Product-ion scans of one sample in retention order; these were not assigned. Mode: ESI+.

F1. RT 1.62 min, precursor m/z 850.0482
strong (>30%): 808.0032
medium (5-30%): 129.1040 212.9131 329.9828 411.9441 603.6913 675.9792 809.0070 850.0488
weak (<5%): 136.0629 292.0187 319.9142 479.1381 536.6666 543.9590 737.0464

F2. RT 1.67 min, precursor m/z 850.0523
strong (>30%): 808.0014 850.0575
medium (5-30%): 155.9784 189.0739 247.9293 348.9658 431.9484 453.1485 486.2490 501.1938 523.9474 540.0941 578.1855 614.2493 675.9900 807.8909 808.9943 810.0436

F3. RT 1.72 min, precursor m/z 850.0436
strong (>30%): 807.9973
medium (5-30%): 197.0834 205.0770 245.9424 266.9234 354.0234 360.9323 410.2043 431.9563 438.0291 487.0831 519.5976 675.9808 676.0409 724.9270 807.8846 809.0004 810.0013

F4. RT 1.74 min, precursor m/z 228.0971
strong (>30%): 86.0972 116.0712 212.0925
medium (5-30%): 131.1094 131.9734 133.0317 135.0020 140.0020 153.0094 158.0109 166.0853 182.0834 182.9749 184.0958 186.9538 189.0344 203.9671 228.0973

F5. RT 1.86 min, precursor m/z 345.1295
strong (>30%): 343.1872 345.1304
medium (5-30%): 132.0428 134.0595 151.0614 164.0751 174.0745 184.0730 185.0802 186.0892 198.0783 242.0980 259.1207 284.1285 285.1351 302.1411 327.0865 327.1213

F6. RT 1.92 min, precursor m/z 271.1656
strong (>30%): 271.1659
medium (5-30%): 81.0531 84.0820 114.0649 115.0936 133.0323 150.0647 166.0589 170.0806 180.0691 182.1327 190.1224 195.1501 200.0377 201.0412 238.2488 252.0934 253.1406

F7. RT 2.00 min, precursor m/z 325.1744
strong (>30%): 325.1750
medium (5-30%): 95.0841 120.0801 160.0368 162.0551 174.1306 182.0594 190.0444 207.1132 210.1250 261.0068 274.0615 305.0799 319.1931 323.0183 323.1237 323.1510 323.2074

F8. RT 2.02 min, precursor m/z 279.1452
strong (>30%): 114.0654 279.1440
medium (5-30%): 86.0942 129.0526 130.0838 146.0299 147.0601 159.0827 162.0526 166.0849 169.0844 171.1250 178.1150 208.0338 225.0853 243.0582 254.0361 273.0623

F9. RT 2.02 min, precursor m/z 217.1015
strong (>30%): 144.0801 217.1003
medium (5-30%): 126.0904 132.9614 136.0422 143.0785 144.0137 149.0473 155.9653 158.9990 171.0271 173.9887 182.0755 186.0882 189.0830 191.9979 207.1176 213.0287

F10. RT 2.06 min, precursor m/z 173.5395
strong (>30%): 148.0390 161.0126 170.0175
medium (5-30%): 116.0504 131.9331 131.9737 137.9642 138.0225 147.0158 149.9393 150.0140 153.0279 155.9734 156.1035 160.0484 162.0036 162.0522 171.0166

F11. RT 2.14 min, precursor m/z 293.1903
strong (>30%): 102.0902 123.1155 145.0512 193.1394 202.1078 293.1930
medium (5-30%): 112.0736 128.1058 130.0486 140.0374 207.0634 238.0693 248.1065 263.0340 274.1914 276.1438 284.1323 288.1989

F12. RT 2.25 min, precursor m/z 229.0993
strong (>30%): 183.0899 229.0986
medium (5-30%): 82.0290 112.1104 144.0892 148.1165 157.0147 158.0956 165.1166 176.0181 184.0989 186.0442 186.9561 188.0666 188.9327 204.9456 207.0791 213.9330

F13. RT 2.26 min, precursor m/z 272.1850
strong (>30%): 272.1851
medium (5-30%): 84.0817 115.0386 123.1167 150.0663 155.1179 165.0911 175.0776 191.0721 220.0629 243.1443 253.0331
weak (<5%): 112.1107 134.0394 136.0750 150.9651 217.1227 257.1342

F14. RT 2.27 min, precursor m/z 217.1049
strong (>30%): 217.1044
medium (5-30%): 95.0867 118.9912 129.0518 132.1023 133.9297 142.9576 143.0837 155.9733 157.0249 168.9728 169.0578 170.0939 172.0995 173.9888 192.8345 195.0196 212.0286

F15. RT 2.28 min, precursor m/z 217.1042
strong (>30%): 217.1059
medium (5-30%): 100.0739 111.9842 150.9743 155.9682 158.9941 163.0218 170.0566 170.0968 173.9850 174.9811 178.0807 178.9979 188.9911 194.9798 201.1070 213.0725
weak (<5%): 203.0026

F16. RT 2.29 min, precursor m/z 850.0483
strong (>30%): 807.9982 850.0475
medium (5-30%): 320.9221 369.1751 543.9672 563.9671 655.9613 675.9805 808.9955
weak (<5%): 212.9149 284.9081 293.0158 319.9310 323.0873 435.0580 451.9475 458.2126 675.8177

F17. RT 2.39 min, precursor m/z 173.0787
strong (>30%): 146.0591 173.0762
medium (5-30%): 128.0480 129.0957 130.9657 130.9890 131.9302 132.9570 145.0554 147.0640 150.0163 156.1022 167.0125

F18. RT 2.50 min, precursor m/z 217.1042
strong (>30%): 217.1020
medium (5-30%): 86.0606 155.9702 158.0833 171.1412 173.0976 173.9801 174.9683 176.0190 177.0046 181.0803 186.1378
weak (<5%): 168.9807 192.9747

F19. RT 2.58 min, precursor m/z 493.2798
strong (>30%): 493.2788
medium (5-30%): 128.0675 181.0995 228.0523 231.0717 240.0679 262.1680 265.0849 329.0466 332.1418 334.1828 336.7514 343.1414 360.1143 381.7252 414.0582 464.2555 491.2757

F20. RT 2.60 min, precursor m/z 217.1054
strong (>30%): 217.1042
medium (5-30%): 98.9686 132.9696 148.0527 150.9687 155.9779 157.0834 166.9823 170.1216 173.0964 173.9800 174.9565 192.9815 209.1635
weak (<5%): 132.9501 152.0738 177.0184 199.1331

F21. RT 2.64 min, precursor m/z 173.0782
strong (>30%): 173.0783
medium (5-30%): 114.0927 132.0044 139.0768 148.9806 149.9406 150.0132 150.9652 151.1682 152.0247 154.0489 156.1002 167.0101 167.9867 169.0111
weak (<5%): 122.0028

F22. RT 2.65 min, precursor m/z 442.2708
strong (>30%): 357.0963 442.2697
medium (5-30%): 110.0609 136.0772 149.0570 180.0772 202.1102 205.1327 206.1182 216.1214 221.1286 262.1284 297.0682 334.7326 356.0610 397.6719 428.1693 440.1880

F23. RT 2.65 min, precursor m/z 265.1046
strong (>30%): 265.1060
medium (5-30%): 89.0606 117.0709 124.0750 150.0999 152.0795 164.0681 169.0939 172.0545 187.0038 202.0744 218.0802 223.0249 238.9952 241.0398 244.1538 255.1162 259.0613

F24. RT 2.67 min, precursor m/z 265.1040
strong (>30%): 265.1057
medium (5-30%): 86.0976 105.0705 108.0517 111.9924 120.0806 121.0638 128.0707 143.0976 159.0919 162.9977 186.1076 187.0068 205.0256 223.0225 239.0036 239.9760 254.1223

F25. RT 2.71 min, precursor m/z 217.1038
strong (>30%): 217.1020
medium (5-30%): 98.9767 111.0424 129.0538 130.0485 132.9591 133.0103 133.9239 133.9586 140.0002 170.1558 172.0083 173.9869 174.9884 188.0147 192.9763 200.1069 203.0775

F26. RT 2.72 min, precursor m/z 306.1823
strong (>30%): 306.1833
medium (5-30%): 149.0726 161.0744 169.0988 173.1053 182.1017 191.1095 201.1617 203.1548 215.1221 260.1413 274.0653 288.1816 289.1253 289.1554 289.2258 291.8001 293.2118

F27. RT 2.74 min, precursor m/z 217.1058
strong (>30%): 217.1040
medium (5-30%): 111.0473 132.9578 142.1196 153.0944 155.0791 170.1203 173.0795 173.9891 175.0384 175.0836 181.1173 200.0294
weak (<5%): 153.0706 155.9727 168.9761 175.9828 192.9942

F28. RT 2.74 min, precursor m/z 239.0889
strong (>30%): 239.0871
medium (5-30%): 193.1338 195.0249 195.1204 208.1127 215.1678
weak (<5%): 107.0520 139.0375 173.9873 194.1314 198.0050 203.8769 210.0544 220.1048 221.0994 223.1153 225.0961

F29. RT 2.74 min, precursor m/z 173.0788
strong (>30%): 173.0780
medium (5-30%): 111.9843 131.9329 148.9827 150.9638 151.9346 155.9765 161.0572
weak (<5%): 112.0836 116.9504 132.0033 156.0619 162.0067

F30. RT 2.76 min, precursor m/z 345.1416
strong (>30%): 345.1385
medium (5-30%): 86.0944 136.0608 157.1016 161.0253 163.0768 197.1277 199.1526 207.0491 213.1596 216.1340 238.0404 238.1712 256.0768 301.0686 306.1068 327.1348 343.0901

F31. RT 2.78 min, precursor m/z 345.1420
strong (>30%): 345.1404
medium (5-30%): 86.0962 115.0907 123.1126 163.0758 182.0742 185.1647 187.8227 199.1522 202.1091 204.0640 213.1603 255.0676 272.1449 284.1416 325.0204 327.0850 343.0833

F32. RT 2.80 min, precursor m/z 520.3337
strong (>30%): 503.3092 520.3283
medium (5-30%): 89.0573 177.0588 182.0825 213.1256 229.0477 282.0728 283.1678 379.0915 447.2267 455.1912 461.0847 471.5712 485.1582 498.5080 518.1971 518.2734

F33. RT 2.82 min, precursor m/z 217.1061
strong (>30%): 217.1035
medium (5-30%): 132.9596 134.1055 143.0795 150.9697 151.9374 161.1281 163.1222 174.0885 185.0824 195.0194
weak (<5%): 92.8965 146.0603 155.0678 173.9850 189.0444 209.9764

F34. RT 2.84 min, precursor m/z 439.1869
strong (>30%): 147.0421 201.0531 204.1027 292.2035 323.0906 422.1648 439.1870
medium (5-30%): 119.0494 136.9662 148.0481 205.1040 256.0599 275.1696 275.1919 403.2195 420.3078 436.7138 437.2241

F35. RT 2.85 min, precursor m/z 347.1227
strong (>30%): 149.0553 345.2418 347.1248
medium (5-30%): 99.0791 119.0918 143.0843 146.1166 180.0817 186.0743 230.1183 241.0948 243.0993 251.1795 283.1071 284.0941 301.1160 329.2080 331.2268

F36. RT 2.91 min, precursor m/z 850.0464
strong (>30%): 808.0017 850.0432
medium (5-30%): 167.1205 175.0647 339.9384 340.1359 423.1080 441.1056 523.9484 532.1913 543.9638 581.1373 675.9750 702.3278 807.9252 809.0059 838.0587 847.2905

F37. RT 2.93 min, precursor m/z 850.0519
strong (>30%): 808.0075 850.0433
medium (5-30%): 114.0676 144.0813 245.0210 248.9125 489.2562 499.5954 563.9757 655.9882 675.9785 806.3211 807.8928 809.0042 810.0076 825.6306 842.2505 847.3878

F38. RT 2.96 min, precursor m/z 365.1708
strong (>30%): 229.0982 271.1066 319.1290 363.2430
medium (5-30%): 172.0693 192.0858 227.1387 243.1138 252.1896 261.8315 279.1447 299.1192 299.1818 301.1172 329.2109 335.0821 349.2398 363.1307

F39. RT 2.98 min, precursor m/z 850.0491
strong (>30%): 808.0010 850.0472
medium (5-30%): 243.9432 271.0496 287.1160 311.1219 339.1175 434.9215 435.8108 451.9470 501.0144 543.9515 563.9624 571.6725 675.9735 808.9012 808.9926 837.3401

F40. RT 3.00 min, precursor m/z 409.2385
strong (>30%): 409.2352
medium (5-30%): 86.0964 110.0713 120.0787 129.0999 132.1060 133.0972 217.1345 218.1279 221.1298 240.0969 257.0453 257.1004 317.1535 323.1904 407.1707 407.2471 407.2826

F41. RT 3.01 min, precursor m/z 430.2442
strong (>30%): 123.1177 216.1228 430.2414
medium (5-30%): 84.0849 115.0373 159.0627 159.0956 162.0547 173.0831 190.0939 217.1281 235.1436 278.1996 302.1056 303.1701 321.1303 367.1965 428.2215

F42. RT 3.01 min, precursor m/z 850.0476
strong (>30%): 807.9990
medium (5-30%): 164.0406 243.9359 247.9369 288.1235 299.9248 303.2073 322.2171 335.1189 359.9407 441.9863 443.1400 543.9587 641.0817 675.9806 693.9912 808.9983 850.0497

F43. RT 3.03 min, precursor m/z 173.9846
strong (>30%): 88.0224 122.0982 131.0832 131.9299 137.0925 146.0374 149.9414 150.0034 155.9746

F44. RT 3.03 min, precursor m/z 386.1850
strong (>30%): 182.0484 194.0498 386.1801
medium (5-30%): 108.0928 196.0645 203.0243 230.1718 254.1003 259.1722 262.1143 286.1649 301.1793 302.1485 324.1595 335.6702 348.0997 384.1624 384.1937

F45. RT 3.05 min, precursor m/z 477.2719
strong (>30%): 116.0711 120.0815 187.1436 215.1362 263.1406 477.2750
medium (5-30%): 85.0291 186.0940 193.0635 264.0861 264.1466 329.1176 362.2054 390.0807 405.1064 441.1113 456.1718 459.1224

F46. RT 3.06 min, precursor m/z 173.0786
strong (>30%): 173.0789
medium (5-30%): 102.9485 131.9293 131.9999 149.9631 153.9782 155.9675 158.0420 162.0083
weak (<5%): 150.0000

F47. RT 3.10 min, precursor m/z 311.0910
strong (>30%): 191.0870 247.0740 265.0891 267.1031 274.0897 293.0784
medium (5-30%): 123.0413 189.0728 195.0944 202.0793 202.1102 220.0859 237.0940 249.0847 250.0941 291.1975 292.0982 309.1302

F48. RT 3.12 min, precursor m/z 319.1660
strong (>30%): 197.1141 246.1311 319.1702
medium (5-30%): 130.0653 145.1009 180.0643 196.0947 198.0776 228.1264 247.1395 272.2753 282.1490 284.1224 297.0757 301.1265 302.1526 308.1894 317.1623

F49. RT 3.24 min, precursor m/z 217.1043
strong (>30%): 217.1040
medium (5-30%): 158.0147 167.0422 172.0890 174.9528 181.1192 185.1277 188.0962 210.9646

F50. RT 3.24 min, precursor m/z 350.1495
strong (>30%): 81.0323 125.0829 167.0715 175.0883 185.1349 186.0764 187.1097 207.1118 220.1206 226.0881 267.1017 271.1666 290.1231 297.1853 331.2227 332.1419 348.2454 350.1447

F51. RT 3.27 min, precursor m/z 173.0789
strong (>30%): 173.0773
medium (5-30%): 75.0243 114.0855 131.9285 132.9440 141.0399 150.0164 155.0681 167.0143 167.9477
weak (<5%): 90.9022 146.0573

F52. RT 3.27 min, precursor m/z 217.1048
strong (>30%): 217.1053
medium (5-30%): 132.9561 155.9731 173.0304 173.1179 173.9857 198.9896
weak (<5%): 192.9891

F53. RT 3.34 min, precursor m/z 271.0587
strong (>30%): 271.0626
medium (5-30%): 86.1036 118.0699 125.0996 127.0358 148.9763 150.0976 155.0710 170.0140 170.0670 175.1236 191.0790 197.0619 202.1103 215.0732 249.0754 260.1687 269.1399

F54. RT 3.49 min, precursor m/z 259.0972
strong (>30%): 139.0397 259.0938
medium (5-30%): 121.0663 134.9998 137.8900 139.0672 140.0451 153.0553 169.0155 173.0627 196.0918 217.0360 219.0955 229.1014 230.2857 235.0872 235.1753 237.1235

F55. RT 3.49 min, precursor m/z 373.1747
strong (>30%): 373.1707
medium (5-30%): 124.0724 126.0265 159.1210 193.1386 204.0619 222.1313 259.0894 277.1541 280.1725 297.2237 328.1420 340.6891 341.0370 349.0037 352.0903 355.1226 371.2622

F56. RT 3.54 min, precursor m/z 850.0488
strong (>30%): 807.9997
medium (5-30%): 269.1135 319.1602 543.9362 675.9843 809.0004 850.0486
weak (<5%): 190.0937 320.1665 373.1693 427.1684 435.2234 655.9698 656.9836 848.3763

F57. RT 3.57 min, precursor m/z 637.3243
strong (>30%): 166.0870 301.1642 319.1646 343.1652 635.3138
medium (5-30%): 148.0737 149.0777 150.0648 194.0887 259.1445 267.9091 273.1629 274.1603 303.1779 320.1679 468.2303 595.3324 634.3273

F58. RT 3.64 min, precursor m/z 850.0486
strong (>30%): 808.0016
medium (5-30%): 227.1045 304.0973 465.1178 675.9871 693.9799 713.3411 785.8973 808.9981 850.0463
weak (<5%): 204.0878 213.1308 234.9650 309.2171 314.1827 392.1357 733.6954 813.3404

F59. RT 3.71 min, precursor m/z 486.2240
strong (>30%): 345.1430 349.1400
medium (5-30%): 135.1180 138.0899 156.0759 166.0815 168.0686 182.0835 244.1128 260.1552 271.2015 289.1195 299.1393 350.1390 377.1566 421.2266 440.2960 484.2957

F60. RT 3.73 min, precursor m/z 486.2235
strong (>30%): 345.1467 349.1399 484.3084 486.2181
medium (5-30%): 107.0504 108.0427 138.0917 168.0629 182.0819 215.0821 225.1624 233.1643 237.1295 271.1051 289.1173 346.1459 350.1437 441.1956

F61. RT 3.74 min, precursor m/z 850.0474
strong (>30%): 808.0036
medium (5-30%): 464.1903 675.9840 809.0027 846.3773 850.0423
weak (<5%): 305.0821 451.9651 463.2023 507.3391 632.3132 720.6754 736.2062 743.6990 788.8749 810.0208 847.3383 847.4619

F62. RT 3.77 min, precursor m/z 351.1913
strong (>30%): 136.0757 164.0701 182.0800
medium (5-30%): 124.0763 130.0659 157.0752 158.0611 183.0823 226.0497 315.1914 332.1400
weak (<5%): 120.0808 165.0726 182.0488

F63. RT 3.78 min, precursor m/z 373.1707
strong (>30%): 130.0656 373.1703
medium (5-30%): 170.0506 182.0833 204.0599 232.0945 242.0850 244.1103 248.0975 257.1550 300.1487 330.1605 353.2444 355.0672 356.0206 356.2526 364.1421 371.1933

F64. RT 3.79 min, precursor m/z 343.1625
strong (>30%): 343.1621
medium (5-30%): 95.0846 109.1000 125.0978 163.0726 173.1268 187.0077 194.1262 211.1567 213.0697 215.0853 221.1248 270.0638 311.0527 313.1333 319.6676 324.2521 339.1650

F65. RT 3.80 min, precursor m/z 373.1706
strong (>30%): 130.0640 204.0653 373.1743
medium (5-30%): 150.9800 164.0664 168.0870 177.0586 202.1083 221.1013 263.9191 301.8393 311.2919 348.7941 348.8962 353.2365 361.1774 362.6980 371.2553

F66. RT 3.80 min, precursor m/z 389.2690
strong (>30%): 130.0659 371.2553 389.2710
medium (5-30%): 147.1143 161.0617 215.1407 225.1698 227.1382 242.0965 247.1721 254.2004 265.0729 283.0932 285.1092 354.2460 373.1625 387.1655 387.2479

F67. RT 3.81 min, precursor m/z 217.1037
strong (>30%): 217.1038
medium (5-30%): 124.0758 132.9604 134.0977 141.0652 155.0703 159.9418 171.1432 173.9908 174.0657 191.9970 193.1286 196.9966 197.9868 213.0870 214.0930

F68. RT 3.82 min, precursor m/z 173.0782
strong (>30%): 150.0118 173.0790
medium (5-30%): 84.9615 86.0987 101.0179 102.9709 129.9954 132.0014 140.0201 150.9649 153.9599 162.0087 167.9762 168.0271

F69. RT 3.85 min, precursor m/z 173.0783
strong (>30%): 173.0799
medium (5-30%): 95.0844 114.0894 119.0830 127.0744 127.1136 131.9280 132.0450 150.0146 150.9700 151.9387 155.9720 165.1966 167.0130 167.9516

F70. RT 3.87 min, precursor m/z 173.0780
strong (>30%): 173.0772
medium (5-30%): 87.0431 98.0960 132.0110 136.1216 150.0134 155.9700
weak (<5%): 131.9299

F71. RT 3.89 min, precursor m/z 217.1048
strong (>30%): 217.1018
medium (5-30%): 121.1019 132.9521 140.0627 154.0245 155.9772 157.0599 165.0599 167.0623 176.0260 176.0741 182.1561 207.1282
weak (<5%): 173.9817 185.0843

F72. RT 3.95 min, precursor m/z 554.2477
strong (>30%): 554.2518
medium (5-30%): 162.1136 185.1664 191.0077 300.1346 327.2118 355.1971 417.1295 437.2969 439.3254 462.1968 504.2060 506.2141 511.6533 528.7145 533.2639 536.2278 552.3041

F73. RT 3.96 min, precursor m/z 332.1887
strong (>30%): 167.0706 219.1360 315.1597 332.1910
medium (5-30%): 101.1313 123.0816 145.1025 149.0592 149.1296 159.1155 191.1433 201.1228 209.1510 237.1556 251.0320 255.1571 297.1932 313.1844

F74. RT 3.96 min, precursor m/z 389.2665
strong (>30%): 133.0990 353.2427 371.2451 387.1878
medium (5-30%): 138.0939 143.0852 159.1133 179.0975 185.1335 211.1457 264.9504 265.0830 325.1077 355.2656 356.2658 370.2450 373.2738 387.2570

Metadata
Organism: Mus musculus
Instrument: Bruker impact HD (Q-TOF)
Preparation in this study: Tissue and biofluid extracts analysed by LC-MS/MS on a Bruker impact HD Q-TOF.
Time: embryonic day 17.5
Title: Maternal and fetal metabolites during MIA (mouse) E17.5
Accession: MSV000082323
